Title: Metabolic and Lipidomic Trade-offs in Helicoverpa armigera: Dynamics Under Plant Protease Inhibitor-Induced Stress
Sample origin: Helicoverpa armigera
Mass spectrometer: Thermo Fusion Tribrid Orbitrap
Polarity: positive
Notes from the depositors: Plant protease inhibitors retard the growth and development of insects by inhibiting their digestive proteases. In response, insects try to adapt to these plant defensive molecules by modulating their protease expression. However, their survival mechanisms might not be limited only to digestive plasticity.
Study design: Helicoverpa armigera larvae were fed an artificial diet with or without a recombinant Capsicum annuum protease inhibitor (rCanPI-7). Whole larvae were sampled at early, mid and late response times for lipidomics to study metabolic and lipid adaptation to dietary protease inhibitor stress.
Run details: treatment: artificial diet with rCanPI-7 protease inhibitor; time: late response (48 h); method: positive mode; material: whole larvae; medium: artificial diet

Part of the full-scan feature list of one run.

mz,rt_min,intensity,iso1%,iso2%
565.483,11.33,1.8e5,-,-
793.558,11.35,9.9e5,88,-
807.070,11.35,9.6e5,-,-
1185.348,11.35,8.3e5,122,-
594.510,11.35,7.6e5,48,-
1198.859,11.35,5.9e5,-,-
874.557,11.38,6.0e5,76,-
610.542,11.38,4.9e5,-,-
652.551,11.38,2.0e5,-,-
738.589,11.41,6.1e5,52,51
702.543,11.41,5.8e5,-,-
720.600,11.41,3.7e5,-,-
577.520,11.44,8.4e5,-,-
739.574,11.44,5.6e5,56,-
828.623,11.44,4.5e5,-,-
755.607,11.44,4.0e5,-,-
587.465,11.44,4.0e5,-,-
739.509,11.44,3.9e5,-,-
468.478,11.44,3.4e5,-,-
333.300,11.44,3.3e5,-,-
796.527,11.44,3.2e5,-,-
792.631,11.44,2.9e5,-,-
832.582,11.47,6.0e5,51,-
1185.736,11.47,5.3e5,54,-
778.107,11.47,5.2e5,-,-
556.530,11.47,5.1e5,-,-
944.755,11.47,4.0e5,-,-
790.558,11.47,4.0e5,-,-
748.527,11.50,1.1e6,48,-
711.541,11.50,6.9e5,-,-
602.512,11.50,5.2e5,-,-
561.488,11.50,5.1e5,-,-
769.584,11.50,5.0e5,-,-
614.484,11.50,4.4e5,-,-
497.457,11.50,3.7e5,-,-
568.531,11.50,3.7e5,-,-
550.520,11.50,3.4e5,-,-
718.577,11.50,3.0e5,-,-
779.099,11.50,2.5e5,-,-
514.483,11.50,2.1e5,-,-
560.502,11.52,7.1e5,-,-
640.625,11.52,5.5e5,63,-
746.612,11.52,5.3e5,-,-
544.509,11.52,4.3e5,-,-
781.585,11.52,2.4e5,-,-
532.509,11.55,8.5e5,-,-
744.594,11.55,8.4e5,-,-
592.503,11.55,1.7e5,-,-
579.499,11.55,1.3e5,-,-
604.538,11.58,3.9e5,-,-
572.489,11.58,3.1e5,-,-
1177.008,11.58,2.9e5,108,60
319.284,11.58,2.2e5,-,-
674.536,11.61,7.1e5,-,-
745.518,11.61,5.3e5,-,-
772.626,11.61,3.7e5,-,-
410.436,11.61,2.6e5,-,-
595.530,11.61,2.0e5,-,-
926.746,11.64,2.3e5,-,-
655.471,11.66,1.1e6,39,-
714.544,11.66,9.8e5,43,-
532.440,11.66,8.9e5,33,-
603.535,11.66,7.0e5,-,-
634.566,11.66,5.5e5,62,-
515.413,11.66,5.1e5,-,-
591.499,11.66,3.7e5,-,-
792.550,11.66,3.3e5,-,-
1199.978,11.66,2.2e5,-,-
433.368,11.66,1.9e5,-,-
578.514,11.69,7.5e5,43,-
583.470,11.69,6.1e5,44,-
567.535,11.69,4.0e5,-,-
788.517,11.69,4.0e5,-,-
771.594,11.69,3.6e5,-,-
261.221,11.69,2.8e5,-,-
557.454,11.69,2.5e5,-,-
792.596,11.69,2.3e5,-,-
745.588,11.72,8.5e5,-,-
656.583,11.72,5.4e5,-,-
511.472,11.72,5.1e5,-,-
800.625,11.72,2.7e5,77,-
584.562,11.72,2.1e5,-,-
691.576,11.75,5.4e5,-,-
760.650,11.75,5.0e5,-,-
798.543,11.75,3.8e5,-,-
528.499,11.75,3.6e5,-,-
1163.365,11.75,2.5e5,-,-
622.540,11.78,8.1e5,46,-
783.072,11.78,5.0e5,-,-
850.556,11.78,4.2e5,-,-
736.610,11.78,3.2e5,-,-
804.623,11.78,2.9e5,-,-
716.560,11.78,2.7e5,-,-
760.639,11.81,9.6e5,-,-
740.559,11.81,9.5e5,50,-
1187.751,11.81,7.9e5,66,-
781.654,11.81,3.2e5,-,-
447.117,11.81,1.5e5,-,-
702.545,11.84,1.1e6,54,-
663.421,11.84,1.1e6,-,-
708.512,11.84,9.4e5,-,-
707.491,11.84,8.2e5,-,-
680.446,11.84,6.5e5,-,-
663.428,11.84,5.8e5,-,-
736.544,11.84,2.4e5,-,-
607.391,11.86,9.2e5,-,-
768.076,11.86,2.6e5,-,-
836.618,11.86,2.2e5,-,-
742.497,11.89,7.0e5,38,-
552.535,11.89,6.3e5,40,-
795.599,11.89,4.9e5,-,-
534.525,11.89,3.3e5,-,-
452.483,11.92,4.3e5,-,-
709.516,11.92,4.1e5,-,-
794.607,11.92,3.7e5,-,-
446.120,11.92,2.0e5,-,-
584.526,11.95,8.0e5,-,-
785.088,11.95,6.6e5,-,-
704.560,11.95,5.1e5,-,-
772.630,11.95,3.9e5,-,-
1161.375,11.95,2.1e5,-,-
293.248,11.97,1.1e6,-,-
798.094,11.97,8.0e5,-,-
660.578,11.97,4.6e5,-,-
563.504,12.00,5.3e5,43,-
590.515,12.03,5.0e5,47,-
766.621,12.03,4.0e5,-,-
585.529,12.03,3.1e5,-,-
636.525,12.06,1.0e6,-,-
464.144,12.06,4.4e5,-,-
797.625,12.06,4.0e5,-,-
263.237,12.06,3.2e5,-,-
197.151,12.06,2.1e5,-,-
768.552,12.09,9.5e5,-,-
786.535,12.09,9.3e5,61,-
786.523,12.09,6.0e5,-,-
202.078,12.09,4.5e5,-,-
496.509,12.09,3.9e5,-,-
709.500,12.09,3.2e5,-,-
657.486,12.12,9.8e5,36,-
580.531,12.12,4.1e5,-,-
572.540,12.12,2.6e5,-,-
600.520,12.15,8.9e5,-,-
560.540,12.15,8.4e5,-,-
596.562,12.15,8.0e5,44,-
578.551,12.15,6.3e5,-,-
793.181,12.15,5.4e5,-,-
716.560,12.15,3.8e5,-,-
554.551,12.15,2.3e5,-,-
640.624,12.18,1.0e6,43,-
662.572,12.18,7.3e5,-,-
824.558,12.18,6.2e5,64,-
769.557,12.18,4.6e5,-,-
340.293,12.18,4.1e5,-,-
874.787,12.18,4.1e5,-,-
831.642,12.18,3.8e5,-,-
776.558,12.18,3.4e5,-,-
1188.755,12.18,3.3e5,-,-
740.522,12.18,2.5e5,-,-
197.153,12.18,1.8e5,-,-
780.102,12.21,5.0e5,-,-
781.088,12.21,4.3e5,-,-
755.605,12.21,4.0e5,-,-
438.467,12.21,3.5e5,-,-
794.199,12.21,2.3e5,-,-
828.651,12.21,2.1e5,-,-
763.634,12.24,1.1e6,59,-
758.597,12.24,8.8e5,-,-
794.568,12.24,5.9e5,-,-
782.665,12.24,5.0e5,-,-
926.745,12.24,4.9e5,68,-
540.535,12.24,1.3e5,-,-
780.634,12.27,1.0e6,36,-
598.541,12.27,7.9e5,42,-
1181.040,12.27,5.4e5,66,-
835.603,12.27,5.0e5,-,-
796.644,12.27,2.3e5,-,-
607.530,12.27,1.9e5,-,-
838.633,12.29,1.0e6,47,-
809.085,12.29,6.6e5,-,-
795.573,12.29,5.3e5,57,-
415.357,12.29,3.2e5,-,-
280.235,12.29,1.5e5,-,-
626.536,12.32,6.1e5,38,-
830.639,12.32,5.5e5,-,-
629.512,12.32,4.6e5,-,-
565.520,12.32,3.4e5,-,-
433.368,12.32,3.3e5,-,-
785.088,12.32,2.9e5,-,-
850.555,12.32,2.2e5,-,-
798.542,12.32,1.8e5,-,-
666.640,12.32,1.3e5,-,-
797.614,12.35,8.9e5,31,-
598.578,12.35,5.0e5,32,-
809.615,12.35,3.8e5,41,-
719.608,12.35,2.1e5,-,-
759.604,12.35,2.0e5,-,-
787.538,12.35,1.8e5,-,-
733.560,12.35,8.5e4,-,-
834.599,12.38,8.8e5,-,-
760.628,12.38,6.3e5,-,-
822.598,12.38,5.7e5,63,-
912.501,12.38,4.4e5,40,-
632.560,12.38,3.8e5,48,-
876.803,12.38,3.2e5,-,-
614.549,12.38,2.9e5,-,-
673.481,12.38,2.7e5,-,-
852.649,12.38,2.2e5,-,-
571.470,12.38,1.8e5,-,-
434.371,12.38,1.7e5,-,-
416.361,12.38,1.3e5,-,-
659.484,12.41,4.4e5,53,-
597.486,12.41,3.8e5,-,-
261.221,12.41,2.7e5,-,-
607.470,12.41,2.4e5,-,-
654.604,12.41,2.1e5,-,-
602.549,12.41,1.7e5,-,-
295.263,12.41,1.4e5,-,-
391.285,12.41,1.2e5,-,-
562.556,12.44,8.4e5,37,-
650.572,12.44,5.3e5,-,-
693.565,12.44,4.7e5,-,-
683.523,12.44,2.9e5,-,-
569.514,12.44,2.9e5,-,-
679.431,12.44,2.2e5,-,-
800.662,12.44,1.9e5,-,-
429.373,12.44,1.6e5,-,-
944.755,12.44,1.3e5,-,-
496.473,12.44,1.2e5,-,-
243.211,12.44,1.1e5,-,-
1181.064,12.47,8.3e5,97,49
633.486,12.47,7.6e5,-,-
480.514,12.47,6.9e5,35,-
685.500,12.47,5.1e5,54,-
684.204,12.47,4.8e5,50,-
566.514,12.47,4.2e5,33,-
856.683,12.47,2.4e5,75,-
877.806,12.47,1.8e5,-,-
796.622,12.50,7.0e5,-,-
756.633,12.50,2.3e5,-,-
711.515,12.56,5.0e5,39,-
800.556,12.56,2.7e5,-,-
552.535,12.56,1.5e5,-,-
923.776,12.56,1.4e5,-,-
445.368,12.56,1.1e5,-,-
659.501,12.59,8.5e5,51,-
926.745,12.59,4.9e5,-,-
638.604,12.59,4.7e5,-,-
524.541,12.59,3.8e5,-,-
797.626,12.59,3.0e5,-,-
669.544,12.59,2.9e5,58,-
876.730,12.59,2.1e5,-,-
875.790,12.59,1.9e5,-,-
769.620,12.59,1.3e5,-,-
341.305,12.62,5.7e5,-,-
826.634,12.62,3.8e5,63,-
582.583,12.65,5.9e5,41,-
606.583,12.65,4.3e5,48,-
666.568,12.65,3.9e5,63,-
659.579,12.65,2.5e5,-,-
828.651,12.65,2.2e5,-,-
511.328,12.65,2.2e5,-,-
463.488,12.65,2.0e5,-,-
792.589,12.65,1.6e5,-,-
634.575,12.65,1.6e5,-,-
646.537,12.65,1.6e5,-,-
728.619,12.65,1.3e5,-,-
729.621,12.65,1.2e5,-,-
600.572,12.65,1.0e5,-,-
624.593,12.68,9.6e5,39,-
588.572,12.68,5.3e5,27,-
756.558,12.68,3.1e5,-,-
658.575,12.68,2.9e5,-,-
668.619,12.68,2.0e5,-,-
802.569,12.68,1.5e5,-,-
801.559,12.68,1.2e5,-,-
788.562,12.71,6.8e5,-,-
933.717,12.71,6.0e5,62,-
920.757,12.71,2.0e5,90,-
788.659,12.74,1.1e6,-,-
626.573,12.74,9.3e5,49,8
631.528,12.74,4.1e5,-,-
197.156,12.74,2.9e5,23,-
810.092,12.74,2.8e5,-,-
788.684,12.74,2.5e5,-,-
811.629,12.74,2.0e5,-,-
799.101,12.74,1.9e5,-,-
197.406,12.74,1.8e5,-,-
788.525,12.74,1.6e5,-,-
947.776,12.74,1.4e5,92,-
622.577,12.74,1.2e5,-,-
556.443,12.74,8.6e4,-,-
594.546,12.77,7.0e5,57,-
616.565,12.77,6.0e5,48,-
746.607,12.77,5.5e5,39,-
799.608,12.77,5.3e5,104,-
826.573,12.77,4.2e5,-,-
797.587,12.77,3.1e5,-,-
766.656,12.77,2.7e5,39,-
197.404,12.77,2.3e5,-,-
830.639,12.77,9.8e4,-,-
823.631,12.80,7.0e5,53,-
832.654,12.80,5.3e5,59,-
197.153,12.80,5.0e5,-,-
789.564,12.80,3.4e5,-,-
788.550,12.80,3.3e5,-,-
354.409,12.80,3.2e5,-,-
633.507,12.80,2.7e5,46,-
782.093,12.80,2.5e5,-,-
740.640,12.80,1.7e5,-,-
820.621,12.80,1.7e5,-,-
807.570,12.80,1.6e5,-,-
795.224,12.80,1.6e5,-,-
855.669,12.80,1.2e5,-,-
555.856,12.80,9.5e4,-,-
794.604,12.83,8.5e5,67,-
811.101,12.83,4.5e5,-,-
796.110,12.83,2.9e5,64,-
868.558,12.83,2.0e5,-,-
946.575,12.83,1.7e5,-,-
678.640,12.83,8.4e4,-,-
659.523,12.86,5.7e5,40,-
626.609,12.86,5.6e5,40,-
668.656,12.86,5.4e5,42,-
701.548,12.86,5.2e5,60,-
849.608,12.86,3.8e5,62,-
862.630,12.86,3.4e5,88,-
568.530,12.86,2.8e5,47,-
657.544,12.86,2.2e5,59,-
793.619,12.86,2.1e5,-,-
804.551,12.86,2.1e5,-,-
824.107,12.86,1.7e5,-,-
599.501,12.86,1.5e5,-,-
670.578,12.86,1.5e5,-,-
1014.561,12.86,1.1e5,-,-
917.595,12.86,1.1e5,-,-
277.216,12.86,9.8e4,-,-
774.557,12.86,8.1e4,-,-
652.588,12.89,1.1e6,43,9
1188.034,12.89,4.2e5,-,-
466.499,12.89,2.6e5,-,-
685.538,12.89,1.8e5,-,-
660.591,12.89,1.7e5,-,-
907.701,12.89,1.6e5,66,-
723.604,12.89,1.3e5,-,-
593.598,12.92,8.4e5,42,-
620.598,12.92,5.8e5,36,-
902.745,12.92,5.3e5,66,-
682.635,12.92,4.1e5,38,-
295.263,12.92,2.3e5,-,-
768.630,12.92,1.9e5,-,-
890.745,12.92,1.4e5,-,-
884.705,12.92,1.3e5,-,-
882.718,12.92,1.2e5,-,-
648.630,12.92,1.0e5,-,-
602.588,12.95,9.3e5,41,9
597.546,12.95,6.5e5,45,-
716.641,12.95,6.4e5,51,-
878.747,12.95,6.2e5,-,-
608.598,12.95,6.0e5,44,-
635.502,12.95,4.6e5,48,-
908.734,12.95,2.2e5,-,-
814.675,12.95,1.8e5,-,-
590.588,12.95,1.5e5,-,-
852.730,12.95,1.3e5,-,-
716.522,12.95,8.3e4,-,-
791.663,12.98,1.0e6,57,21
687.515,12.98,9.0e5,45,13
341.305,12.98,7.2e5,27,-
758.223,12.98,5.9e5,60,44
623.562,12.98,4.1e5,-,-
508.546,12.98,2.6e5,42,-
721.596,12.98,2.5e5,-,-
755.503,12.98,2.1e5,-,-
311.185,12.98,1.1e5,-,-
784.683,13.01,1.0e6,50,-
605.551,13.01,6.6e5,45,-
922.772,13.01,4.6e5,68,19
877.729,13.01,4.4e5,-,-
814.587,13.01,2.7e5,-,-
713.532,13.01,2.3e5,38,-
682.488,13.01,1.3e5,-,-
706.599,13.01,1.3e5,-,-
810.697,13.01,1.0e5,-,-
203.657,13.01,8.3e4,-,-
630.581,13.01,8.0e4,-,-
844.703,13.01,7.3e4,-,-
832.703,13.04,4.7e5,69,-
883.701,13.04,2.1e5,-,-
642.568,13.04,2.0e5,40,-
782.604,13.04,1.9e5,-,-
677.486,13.04,1.4e5,-,-
877.807,13.04,1.4e5,-,-
297.242,13.04,7.7e4,-,-
692.620,13.07,3.7e5,50,-
596.562,13.07,3.0e5,-,-
668.584,13.07,2.8e5,39,-
661.518,13.07,2.1e5,56,-
948.787,13.07,1.3e5,73,-
631.567,13.07,1.2e5,-,-
